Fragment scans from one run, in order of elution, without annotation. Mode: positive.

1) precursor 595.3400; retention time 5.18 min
# ++++, over 60%
180.0990
# ++, 5 to 25%
181.1024 303.1650 343.1614 595.3372
# +, up to 5%
304.1695 305.1826 349.1914 468.2410 593.3148

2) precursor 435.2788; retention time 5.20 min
# ++++, over 60%
139.0480
# +++, 25 to 60%
435.2781
# ++, 5 to 25%
121.0380 137.0437 140.0517 417.2687
# +, up to 5%
83.0846 111.0787 141.1253 433.2503

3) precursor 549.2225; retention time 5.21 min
# ++++, over 60%
547.3560 549.2228
# +++, 25 to 60%
337.0976 429.1844 489.1979
# ++, 5 to 25%
309.1421 369.1659 490.2030 546.3473 547.2819

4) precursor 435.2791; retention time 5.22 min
# ++++, over 60%
139.0479
# +++, 25 to 60%
435.2756
# ++, 5 to 25%
121.0380 137.0433 140.0506 417.2675 433.2508
# +, up to 5%
83.0840 111.0806 141.1265

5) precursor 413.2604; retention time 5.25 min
# ++++, over 60%
413.2616
# ++, 5 to 25%
109.0997 192.0983 233.1250 289.1873 292.1863 343.1748 368.3130 369.3139 411.2609

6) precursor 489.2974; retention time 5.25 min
# ++++, over 60%
489.2960
# ++, 5 to 25%
269.1297 317.1709 487.3073
# +, up to 5%
277.1794 425.2958 427.3161 471.3083 473.3092 487.2574

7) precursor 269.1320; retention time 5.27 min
# ++++, over 60%
269.1312
# +++, 25 to 60%
110.9734
# ++, 5 to 25%
108.9574 126.9672 128.9862 131.0369 172.9731 183.0311 201.0385 209.1144

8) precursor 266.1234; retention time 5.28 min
# ++++, over 60%
183.0293
# +++, 25 to 60%
108.9595 126.9682 172.9721 201.0399 219.0494
# ++, 5 to 25%
110.9735 131.0368 171.0315 184.0305

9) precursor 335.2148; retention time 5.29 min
# ++++, over 60%
335.2153
# +++, 25 to 60%
269.1302
# ++, 5 to 25%
95.0838 97.0641 107.0831 119.0832 135.1152 149.0552 317.1779 333.1976

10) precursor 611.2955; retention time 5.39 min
# ++++, over 60%
611.2945
# ++, 5 to 25%
197.0784 211.0894 227.1252 423.1935 424.1998 437.2055 609.3210
# +, up to 5%
213.1094 253.1525

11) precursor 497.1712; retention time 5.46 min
# ++++, over 60%
497.1709
# +++, 25 to 60%
233.0753 381.0888
# ++, 5 to 25%
382.0929
# +, up to 5%
157.0815 184.0719 234.0789 305.0962

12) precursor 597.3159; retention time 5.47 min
# ++++, over 60%
597.3160
# +++, 25 to 60%
409.2142
# ++, 5 to 25%
211.0903 227.1252 410.2177 437.2095 595.3357
# +, up to 5%
171.0983 387.2287 438.2131

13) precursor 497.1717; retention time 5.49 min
# ++++, over 60%
497.1704
# ++, 5 to 25%
129.0502 233.0757 277.0640 381.0892
# +, up to 5%
234.0794 261.1070 278.0673 375.1362 382.0929

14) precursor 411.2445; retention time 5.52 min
# ++++, over 60%
411.2452
# ++, 5 to 25%
95.0487 119.0828 149.0565
# +, up to 5%
159.1164 181.1179 247.0863 351.1538 409.1532 409.2128

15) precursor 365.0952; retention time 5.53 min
# ++++, over 60%
180.9868
# +++, 25 to 60%
134.9820 152.9918 162.9772
# ++, 5 to 25%
363.2965
# +, up to 5%
106.9885 181.9909 198.9969 268.2625 362.2963

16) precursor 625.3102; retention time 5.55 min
# ++++, over 60%
622.0196
# +++, 25 to 60%
623.0228 625.3105
# ++, 5 to 25%
211.0908 437.2078 477.9836 539.9964
# +, up to 5%
393.9665 438.2104 558.0073

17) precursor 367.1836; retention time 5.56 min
# ++++, over 60%
268.2595
# +++, 25 to 60%
180.9869
# ++, 5 to 25%
134.9824 152.9923 162.9763
# +, up to 5%
109.0991 211.2016

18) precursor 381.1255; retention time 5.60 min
# ++++, over 60%
379.3253 381.1249
# ++, 5 to 25%
105.0331 361.3165
# +, up to 5%
107.0878 243.0993 259.0901 362.3242 378.3231 379.2371

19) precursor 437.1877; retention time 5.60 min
# ++++, over 60%
437.1876
# +++, 25 to 60%
435.2674
# ++, 5 to 25%
121.0384 417.2715
# +, up to 5%
121.1013 141.0626 303.1137 391.2917 434.3307 435.3547

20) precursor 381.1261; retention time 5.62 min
# ++++, over 60%
381.1252
# ++, 5 to 25%
259.0882 361.3141 379.3249
# +, up to 5%
95.0820 105.0333 337.1003 362.3205 379.2071 379.2326

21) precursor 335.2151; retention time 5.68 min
# ++++, over 60%
335.2143
# ++, 5 to 25%
121.0641 333.1954
# +, up to 5%
133.0616

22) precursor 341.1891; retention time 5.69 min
# ++++, over 60%
341.1890
# ++, 5 to 25%
95.0839 105.0307 163.0732 186.2195 269.1308 285.1271 286.1262
# +, up to 5%
136.9209 175.1448

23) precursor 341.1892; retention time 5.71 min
# ++++, over 60%
341.1888
# ++, 5 to 25%
105.0312 131.0846 149.0590 163.0734 186.2179 269.1310 285.1304 339.2448
# +, up to 5%
121.0968

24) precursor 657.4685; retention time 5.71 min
# ++++, over 60%
357.2721
# +++, 25 to 60%
655.8712
# ++, 5 to 25%
117.0889 175.1306 311.1202 339.2606 341.1880 358.2795 655.2952 655.3613

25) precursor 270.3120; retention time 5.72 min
# ++++, over 60%
186.2184 270.3118
# ++, 5 to 25%
121.0972 187.2240
# +, up to 5%
102.1265 158.1866 184.2029 188.2223

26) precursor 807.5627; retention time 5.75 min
# ++++, over 60%
415.2763
# +++, 25 to 60%
416.2791
# ++, 5 to 25%
413.2598 433.2881
# +, up to 5%
357.2748 414.2646 417.2827

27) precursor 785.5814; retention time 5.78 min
# ++++, over 60%
357.2737
# +++, 25 to 60%
337.1012 355.2585 356.2601 373.2672
# ++, 5 to 25%
337.2483 338.1028 338.2515 358.2773 374.2732

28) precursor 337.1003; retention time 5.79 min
# ++++, over 60%
337.0992
# ++, 5 to 25%
105.0320 149.0574 160.9885 178.9986
# +, up to 5%
106.0349 150.0602 161.9926 164.9806 197.0088

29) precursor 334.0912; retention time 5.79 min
# ++++, over 60%
105.0320 149.0574
# +++, 25 to 60%
160.9887
# ++, 5 to 25%
106.0355 150.0608 178.9990 197.0091
# +, up to 5%
215.0195 249.0391 267.0500

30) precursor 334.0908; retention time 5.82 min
# ++++, over 60%
105.0319 149.0574
# +++, 25 to 60%
160.9884
# ++, 5 to 25%
106.0356 150.0604 178.9991 197.0093
# +, up to 5%
215.0190 249.0400 267.0498

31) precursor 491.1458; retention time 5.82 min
# ++++, over 60%
149.0574 334.0909 475.0995
# +++, 25 to 60%
105.0318
# ++, 5 to 25%
160.9889 178.9990 249.0399 335.0937 371.0750 476.1028

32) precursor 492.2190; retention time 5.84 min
# ++++, over 60%
105.0320 149.0573 334.0906 475.0988
# +++, 25 to 60%
371.0744
# ++, 5 to 25%
160.9885 178.9994 249.0393 267.0492 476.1015

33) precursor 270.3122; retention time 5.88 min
# ++++, over 60%
270.3116
# +++, 25 to 60%
186.2193
# ++, 5 to 25%
187.2231
# +, up to 5%
85.0990 102.1270 114.1255 184.2037

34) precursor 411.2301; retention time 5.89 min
# ++++, over 60%
411.2298
# +++, 25 to 60%
133.0618
# ++, 5 to 25%
149.0564
# +, up to 5%
105.0343 147.1110 159.1089 177.0873 217.1133 409.2501 409.3338

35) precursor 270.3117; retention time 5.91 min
# ++++, over 60%
270.3118
# +++, 25 to 60%
186.2191
# ++, 5 to 25%
149.0568
# +, up to 5%
102.1260 105.0318 145.0130 150.0620 160.9890 184.2019 187.2220

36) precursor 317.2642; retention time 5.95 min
# ++++, over 60%
149.0575
# +++, 25 to 60%
105.0319
# ++, 5 to 25%
81.0683 95.0833 106.0348 109.0997 123.1145 133.0985 147.1141 150.0611

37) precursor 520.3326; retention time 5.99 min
# ++++, over 60%
184.0708
# ++, 5 to 25%
86.0952 104.1051 124.9981 185.0750 502.3232 520.3318
# +, up to 5%
166.0607 258.1058 337.2697

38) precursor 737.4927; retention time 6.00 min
# ++++, over 60%
737.4926
# +, up to 5%
337.1010 421.1886 674.2851 734.3114 735.3132 735.4808

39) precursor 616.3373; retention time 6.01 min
# ++++, over 60%
313.2704
# +++, 25 to 60%
188.0890 532.2921
# ++, 5 to 25%
133.0841 220.0325 314.2762 337.1021 514.2869 533.2982 539.9960

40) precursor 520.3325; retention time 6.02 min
# ++++, over 60%
184.0705
# +++, 25 to 60%
104.1050 520.3312
# ++, 5 to 25%
124.9972 157.0829 261.1069 305.0951 403.1662 409.1202 517.3062

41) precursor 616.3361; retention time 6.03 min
# ++++, over 60%
313.2695
# +++, 25 to 60%
188.0891 532.2977 539.9951
# ++, 5 to 25%
177.1099 314.2741 337.0984 477.9788 558.0074 613.3456

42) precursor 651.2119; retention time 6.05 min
# ++++, over 60%
337.0998
# ++, 5 to 25%
338.1030 649.4055
# +, up to 5%
133.0845 177.1105 337.2328 339.1075

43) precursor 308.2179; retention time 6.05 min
# ++++, over 60%
164.1045
# +++, 25 to 60%
192.1361
# ++, 5 to 25%
107.0828 109.0646 125.0943 138.1255 262.2125 288.1920 290.2070 293.2090

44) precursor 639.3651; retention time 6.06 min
# ++++, over 60%
639.3597
# ++, 5 to 25%
89.0579 133.0856 166.0858 177.1063 339.2834 636.4205 637.3845 637.4409 637.8625

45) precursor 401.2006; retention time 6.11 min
# ++++, over 60%
296.2913
# +++, 25 to 60%
297.2935 401.2003
# ++, 5 to 25%
271.0694 289.0814 345.1405 346.1435
# +, up to 5%
105.0312 135.1172 178.9990

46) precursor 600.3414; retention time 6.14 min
# ++++, over 60%
188.0887 516.3007
# +++, 25 to 60%
122.0582 152.0682 220.0336 276.0595 517.3027
# ++, 5 to 25%
140.0680 206.0996 339.2845

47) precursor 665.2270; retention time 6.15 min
# ++++, over 60%
351.1147 663.4191
# +++, 25 to 60%
337.0987
# ++, 5 to 25%
338.1034 352.1184 357.1431
# +, up to 5%
133.0838 353.1183 459.2309 662.3879

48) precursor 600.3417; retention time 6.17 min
# ++++, over 60%
339.2848 516.3010
# +++, 25 to 60%
122.0576 188.0890 276.0584 340.2865 517.3012
# ++, 5 to 25%
140.0682 155.0080 220.0343

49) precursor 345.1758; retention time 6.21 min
# ++++, over 60%
345.1760
# +++, 25 to 60%
105.0322 289.1126
# ++, 5 to 25%
163.0735 215.0406 233.0534 290.1157
# +, up to 5%
307.0870 327.0699

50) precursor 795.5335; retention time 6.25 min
# ++++, over 60%
795.5327
# +, up to 5%
792.4591 793.4581

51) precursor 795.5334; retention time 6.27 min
# ++++, over 60%
795.5336
# +, up to 5%
407.1765 408.1802 792.4465 792.9460 793.4495

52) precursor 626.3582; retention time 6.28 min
# ++++, over 60%
623.0236
# +++, 25 to 60%
542.3162 624.0223
# ++, 5 to 25%
122.0578 140.0684 152.0680 188.0881 220.0347 276.0572 543.3203

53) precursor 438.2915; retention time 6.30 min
# ++++, over 60%
266.2804
# ++, 5 to 25%
155.0082 267.2839 284.2912 364.2561 438.2916
# +, up to 5%
268.2853 285.2938 420.2812

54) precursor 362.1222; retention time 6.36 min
# ++++, over 60%
105.0316
# +++, 25 to 60%
163.0713
# ++, 5 to 25%
160.9885 222.9709 240.9782 258.9935

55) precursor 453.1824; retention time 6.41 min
# ++++, over 60%
453.1825
# ++, 5 to 25%
136.9198 333.1364 351.1482 369.1587
# +, up to 5%
154.9291 172.9409 331.1480 412.1838 430.2006

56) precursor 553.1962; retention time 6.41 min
# ++++, over 60%
553.1978
# ++, 5 to 25%
149.0579 333.0909
# +, up to 5%
105.0322 106.0480 193.0848 334.0942 431.1608 551.3174 551.5589

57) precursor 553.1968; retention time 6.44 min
# ++++, over 60%
553.1962
# +++, 25 to 60%
333.0897
# ++, 5 to 25%
334.0941 551.3116 551.6473
# +, up to 5%
106.0478 149.0579 233.0724 431.1608 550.3121

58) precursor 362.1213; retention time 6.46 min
# ++++, over 60%
105.0315
# +++, 25 to 60%
160.9881 163.0727
# ++, 5 to 25%
106.0350 178.9987 197.0083 243.0944
# +, up to 5%
164.0760 180.0033 215.0178

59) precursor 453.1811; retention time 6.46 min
# ++++, over 60%
453.1804
# +++, 25 to 60%
331.1466
# ++, 5 to 25%
332.1510
# +, up to 5%
105.0308 149.0579 163.0724 197.0118 249.0394 273.1035 349.0611

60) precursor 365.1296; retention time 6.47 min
# ++++, over 60%
365.1293
# +++, 25 to 60%
105.0313
# ++, 5 to 25%
106.0351 160.9873 163.0727 178.9992 243.0945
# +, up to 5%
77.0367 164.0761 197.0094

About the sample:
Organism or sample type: Homo sapiens
Mass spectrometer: maXis
Preparation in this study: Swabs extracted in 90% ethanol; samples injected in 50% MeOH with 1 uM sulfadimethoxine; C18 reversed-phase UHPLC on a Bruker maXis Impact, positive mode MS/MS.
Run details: treatment: after probiotic supplement; material: rectal swab; method: C18 RP-UHPLC, positive, Bruker maXis Impact; clinical group: pregnant
Dataset: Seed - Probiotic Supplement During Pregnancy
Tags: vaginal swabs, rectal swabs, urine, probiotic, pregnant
